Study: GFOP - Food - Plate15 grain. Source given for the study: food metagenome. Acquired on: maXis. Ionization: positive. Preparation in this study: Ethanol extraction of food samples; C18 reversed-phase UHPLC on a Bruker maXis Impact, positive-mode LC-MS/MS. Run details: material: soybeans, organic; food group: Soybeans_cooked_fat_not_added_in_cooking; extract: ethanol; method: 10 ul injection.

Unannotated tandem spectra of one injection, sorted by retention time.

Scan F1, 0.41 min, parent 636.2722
m/z|Int.
325.106|4
302.078|2
281.066|4
268.106|4
163.062|46
145.051|30
136.062|5
133.106|9
132.102|100
127.038|17
97.029|2
86.098|17
85.029|4

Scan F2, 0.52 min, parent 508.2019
m/z|Int.
167.087|11
166.087|93
149.060|8
131.049|3
121.084|12
120.082|100

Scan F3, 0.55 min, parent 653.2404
m/z|Int.
313.129|3
312.128|18
311.124|100
294.098|13
248.093|9
183.085|7
182.081|69
166.059|4
165.055|21
136.076|15
130.050|5

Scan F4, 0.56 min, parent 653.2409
m/z|Int.
313.131|2
312.126|18
311.124|100
295.098|2
294.099|11
248.092|6
183.085|9
182.082|61
165.055|20
137.078|2
136.076|14
130.049|2

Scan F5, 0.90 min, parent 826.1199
m/z|Int.
624.033|2
623.031|16
622.029|100
206.100|2
205.098|16
203.052|3
189.073|3
188.071|26

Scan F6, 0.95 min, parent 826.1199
m/z|Int.
623.032|16
622.028|100
205.097|15
189.074|3
188.071|25

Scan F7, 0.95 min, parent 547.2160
m/z|Int.
365.221|6
205.096|40
189.075|25
188.071|100
146.059|9
132.083|4

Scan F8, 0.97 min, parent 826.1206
m/z|Int.
623.032|13
622.029|100
206.100|2
205.097|14
189.074|4
188.070|23

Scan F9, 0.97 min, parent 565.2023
m/z|Int.
206.100|3
205.098|25
189.075|11
188.071|100
159.089|3
146.061|12
132.079|2

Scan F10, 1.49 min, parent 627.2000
m/z|Int.
627.199|19
625.038|15
624.036|100
623.044|4
623.006|4
560.011|8
542.002|8
541.011|5
498.160|8
462.122|4
457.982|4
413.980|5
369.098|15
352.087|12
351.085|94
334.062|4
333.077|14
305.077|7
240.053|14
232.096|4
204.034|5
166.088|5

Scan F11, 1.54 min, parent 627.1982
m/z|Int.
627.204|15
625.036|13
624.035|100
623.029|9
560.022|6
542.007|4
541.003|3
498.148|6
480.000|4
477.998|3
462.117|3
458.003|4
395.973|6
370.094|4
369.099|11
352.089|15
351.085|72
333.073|7
295.131|3
240.054|13
222.049|4
166.084|6

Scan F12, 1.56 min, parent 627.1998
m/z|Int.
625.038|15
624.033|100
623.029|9
560.027|3
542.011|11
541.011|5
498.152|7
369.096|17
353.091|4
352.088|19
351.086|66
351.036|4
333.074|9
305.085|4
240.050|10
222.043|7
204.011|3
166.089|4

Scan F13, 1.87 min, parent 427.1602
m/z|Int.
427.157|100
409.141|7
266.149|13
265.143|62
247.134|24
235.131|12
229.123|20
219.137|10
217.120|13
205.124|8
203.108|17
201.126|19
189.131|11
187.112|28
175.112|10
175.076|21
161.096|15
159.120|11
159.078|9
147.079|10
135.083|17
113.062|8

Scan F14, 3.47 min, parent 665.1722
m/z|Int.
624.034|2
623.027|13
622.029|100
621.919|2
540.009|3
417.116|8
256.068|5
255.064|32

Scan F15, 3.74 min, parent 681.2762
m/z|Int.
622.022|3
526.218|4
345.146|11
338.140|6
337.140|24
335.120|4
320.133|21
319.130|100
313.124|8
302.119|23
301.118|72
301.069|4
259.108|11
206.081|7
204.067|15
174.054|5
150.071|5
140.069|10

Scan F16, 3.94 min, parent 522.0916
m/z|Int.
491.091|3
482.114|5
481.110|39
456.069|3
455.065|15
439.101|7
395.044|3
385.064|4
383.045|5
371.045|5
367.053|3
365.035|5
353.035|3
329.033|11
311.020|3
278.051|3
277.047|50
271.059|4
256.068|14
255.065|100
237.028|7
219.018|4

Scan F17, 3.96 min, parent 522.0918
m/z|Int.
482.111|16
481.110|54
439.095|9
329.028|5
278.051|17
277.046|100
273.073|7
271.059|18
256.066|9
255.067|33
137.098|9

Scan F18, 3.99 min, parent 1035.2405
m/z|Int.
534.131|6
533.131|22
503.118|7
287.082|2
286.079|17
285.075|100
255.065|17

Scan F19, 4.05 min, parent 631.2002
m/z|Int.
631.200|100
588.217|17
587.213|49
545.194|17
455.075|9
383.146|11
255.065|8
220.105|5

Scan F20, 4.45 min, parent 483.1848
m/z|Int.
483.186|88
440.197|12
439.194|35
398.183|7
397.182|19
289.057|6
271.040|12
256.069|10
255.066|100
245.065|14
227.055|5
185.041|5

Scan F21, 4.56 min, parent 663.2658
m/z|Int.
645.259|7
623.038|6
622.030|100
599.250|5
540.012|5
523.191|6
506.191|17
505.188|28
504.175|9
492.181|5
476.171|5
475.173|6
474.166|13
473.149|7
472.151|11
460.176|7
442.176|6
255.067|5

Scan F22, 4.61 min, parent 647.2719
m/z|Int.
644.016|12
599.244|10
508.217|7
494.228|7
474.162|11
462.206|10
458.175|8
436.225|9
369.143|8
338.125|14
337.119|21
313.119|11
304.136|11
303.135|70
301.118|21
286.127|20
285.123|100
255.115|9
243.115|17
206.079|14
204.066|17
140.071|13

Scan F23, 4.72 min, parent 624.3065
m/z|Int.
622.029|100
558.017|4
540.006|11
477.989|4
475.995|2

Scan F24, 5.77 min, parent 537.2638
m/z|Int.
519.331|6
518.325|30
501.248|3
500.747|8
500.313|4
500.245|9
481.088|10
425.096|2
363.040|2
335.033|3
280.063|4
279.040|6
258.111|2
189.163|2
185.078|5
184.074|100
125.000|4
104.108|18

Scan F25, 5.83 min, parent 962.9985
m/z|Int.
961.481|45
599.387|22
508.136|31
507.137|100
442.379|20
441.372|41
424.359|18
423.366|72
163.060|21

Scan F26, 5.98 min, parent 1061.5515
m/z|Int.
600.395|5
599.391|11
581.390|5
499.378|5
425.371|8
424.366|32
423.362|100
406.360|5
405.353|17
365.322|6
217.194|6
207.175|3
205.191|3
203.180|7
201.163|4
189.162|6
177.165|4
177.041|4
163.060|5
147.065|9
141.018|10
129.054|8

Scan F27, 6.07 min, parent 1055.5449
m/z|Int.
600.396|5
599.390|8
582.393|3
581.382|7
568.405|6
567.402|11
441.372|5
425.372|5
424.367|26
423.363|100
406.355|6
405.351|18
365.320|7
217.197|7
203.175|3
201.165|5
189.166|3
177.164|4
163.060|9
145.049|24
141.018|7
127.040|8

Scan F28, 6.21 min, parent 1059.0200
m/z|Int.
599.393|12
581.387|8
568.407|7
567.404|17
477.123|35
441.372|11
425.373|12
424.365|31
423.362|100
408.370|16
407.368|36
406.355|8
405.355|18
217.196|11
203.179|12
177.166|10
147.065|13
146.053|6
145.049|30
141.017|11
129.055|9
127.038|8

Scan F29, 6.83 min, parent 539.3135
m/z|Int.
539.314|3
502.329|4
484.253|16
483.248|100
473.199|3
439.219|2
337.274|12
337.205|2
184.074|3
146.982|16
104.108|26
86.098|3

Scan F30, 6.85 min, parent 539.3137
m/z|Int.
537.305|3
502.326|2
484.251|13
483.249|100
439.222|2
337.276|14
146.982|15
104.108|22
86.099|4

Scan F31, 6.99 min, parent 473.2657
m/z|Int.
467.211|6
449.190|5
434.237|13
433.233|100
433.166|3
415.225|10
353.269|5
314.277|6
313.274|47
308.941|4
195.004|11
184.084|3
120.967|6

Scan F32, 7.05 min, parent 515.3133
m/z|Int.
478.332|4
460.251|14
459.249|100
314.276|2
313.274|23
184.072|5
164.993|3
146.983|14
105.109|2
104.108|25
86.098|2

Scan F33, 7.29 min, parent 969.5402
m/z|Int.
599.394|8
581.382|7
468.385|5
467.390|9
449.382|7
425.369|6
424.366|33
423.363|100
406.354|8
405.350|33
365.323|5
243.211|6
217.194|7
203.179|12
201.163|6
189.166|7
177.161|5
163.060|5
159.022|7
147.066|12
141.018|19
129.054|9

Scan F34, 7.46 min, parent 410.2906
m/z|Int.
313.271|14
155.009|8
148.059|81
130.050|100
123.114|6
119.083|6
102.058|10
98.984|8
95.087|6
91.056|5
84.046|24

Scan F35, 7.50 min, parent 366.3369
m/z|Int.
366.338|15
308.270|18
307.263|100
109.105|5
95.087|13

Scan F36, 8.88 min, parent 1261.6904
m/z|Int.
615.487|4
614.486|25
613.483|60
596.475|7
595.473|17
521.436|3
338.275|3
337.273|16
336.261|20
335.258|100
333.242|10
325.113|22
262.226|3
261.221|20
259.207|8
243.211|4
164.064|4
163.060|87
147.117|2
145.050|19
127.040|5
91.040|4

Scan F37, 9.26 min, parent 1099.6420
m/z|Int.
614.486|15
613.483|35
596.478|8
595.474|15
338.278|4
337.274|15
336.263|22
335.258|100
333.242|12
325.113|5
262.227|3
261.221|19
259.206|7
243.208|3
163.148|3
163.060|36
149.132|3
147.118|3
145.051|11
127.037|3
95.087|3
91.040|3

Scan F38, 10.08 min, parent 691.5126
m/z|Int.
691.514|100
689.502|5
597.487|10
595.468|8
407.244|11
351.216|14
262.252|4
184.076|6

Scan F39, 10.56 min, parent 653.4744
m/z|Int.
653.475|100
618.586|1
374.239|2
373.237|7
339.283|2
338.281|2
337.274|4
318.215|3
317.208|15
317.165|1

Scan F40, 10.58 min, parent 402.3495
m/z|Int.
402.350|52
192.114|3
191.107|6
178.095|10
177.091|75
163.076|9
151.074|3
150.068|15
149.097|4
149.060|4
139.070|4
138.067|43
137.060|100
136.052|35
123.045|3
121.065|4
109.065|2
108.057|4

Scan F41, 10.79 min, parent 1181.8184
m/z|Int.
804.543|8
803.540|31
802.535|68
782.556|5
781.556|24
780.554|51
745.473|4
744.464|7
743.463|16
620.474|5
619.471|12
597.493|3
185.077|8
184.074|100
146.982|8
86.098|3

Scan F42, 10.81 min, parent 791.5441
m/z|Int.
782.552|2
781.561|8
780.555|12
744.458|4
743.466|7
620.467|3
619.467|12
599.508|3
597.491|4
337.273|3
185.078|7
184.074|100
146.982|7

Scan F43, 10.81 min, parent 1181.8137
m/z|Int.
805.551|2
804.537|8
803.540|32
802.536|64
782.561|5
781.558|20
780.552|43
744.469|7
743.461|18
620.479|4
619.469|13
198.086|2
185.077|6
184.074|100
146.983|8

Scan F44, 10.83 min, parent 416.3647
m/z|Int.
416.366|33
205.123|4
192.111|4
191.108|20
184.073|3
177.091|9
163.076|2
152.081|17
151.075|100
150.067|22
123.081|2
122.072|2

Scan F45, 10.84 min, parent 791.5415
m/z|Int.
782.563|3
781.550|3
780.549|7
744.476|3
743.469|9
619.472|8
608.563|3
605.562|2
600.518|3
599.496|4
598.496|2
597.487|2
473.158|2
463.221|2
263.235|3
185.078|5
184.074|100
146.982|11
125.004|3

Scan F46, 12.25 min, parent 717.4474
m/z|Int.
717.442|24
621.479|8
620.471|18
619.468|41
599.489|5
598.489|13
597.490|27
577.521|4
575.499|10
574.492|37
573.489|100
573.366|4
337.265|4
335.260|5
313.276|5
304.264|6
282.276|3
239.237|6
121.100|3
120.968|8
109.104|5
95.087|5

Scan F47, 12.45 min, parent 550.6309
m/z|Int.
550.630|100

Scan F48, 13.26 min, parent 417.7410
m/z|Int.
353.173|12
351.164|19
336.169|17
335.166|68
334.157|24
333.152|100
332.156|15
331.137|30
256.001|15
255.069|15
241.050|15
225.038|11
203.023|13
189.007|15
187.008|12
184.074|58
181.028|13
174.991|11
163.015|64
125.000|48
109.102|11
86.099|23

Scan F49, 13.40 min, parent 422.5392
m/z|Int.
375.219|31
355.193|28
167.023|54
149.015|100
131.003|96
119.001|21
58.963|23

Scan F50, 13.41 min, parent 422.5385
m/z|Int.
357.210|25
331.222|14
167.023|58
149.013|100
134.995|18
131.002|65
112.993|19
